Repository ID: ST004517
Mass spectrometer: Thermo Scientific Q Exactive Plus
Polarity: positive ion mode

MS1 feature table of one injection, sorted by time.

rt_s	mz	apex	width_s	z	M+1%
49	98.0599	8.8e5	6	-	-
49	430.1546	8.4e5	3	-	-
49	234.1333	8.3e5	3	-	-
49	350.1186	7.7e5	3	-	-
49	366.1391	7.6e5	4	-	-
49	291.1293	7.4e5	5	-	-
49	273.1076	7.4e5	6	-	-
49	400.1442	5.2e5	3	-	-
50	176.0552	3.5e6	4	-	-
50	95.0602	3.3e6	2	-	-
50	244.0926	2.7e6	4	-	-
50	325.1126	2.2e6	3	-	-
50	176.1279	2.0e6	4	-	-
50	360.1651	1.9e6	3	-	-
50	306.1291	1.9e6	3	-	-
50	125.0707	1.9e6	3	-	-
50	274.1392	1.8e6	3	-	-
50	168.0653	1.8e6	3	-	-
50	212.1026	1.7e6	3	-	-
50	472.1651	1.7e6	3	-	-
50	127.0388	1.6e6	9	-	-
50	145.0493	1.3e6	7	-	-
50	83.0492	1.3e6	4	-	-
50	305.1443	1.3e6	3	-	-
50	272.1125	1.2e6	3	-	-
50	111.0550	1.2e6	3	-	-
50	279.1006	1.0e6	6	-	-
50	444.1705	9.6e5	3	-	-
50	170.0810	9.2e5	4	-	-
50	299.1347	8.7e5	6	-	-
50	82.0652	8.5e5	4	-	-
50	96.0442	8.0e5	3	-	-
50	391.1452	7.7e5	4	-	-
50	370.1710	7.5e5	4	-	-
50	307.1024	7.1e5	3	-	-
50	324.1284	6.5e5	8	-	-
50	439.1551	6.3e5	7	-	-
50	157.0970	4.9e5	6	-	-
51	226.1549	3.7e6	2	-	-
51	91.0541	3.7e6	3	-	-
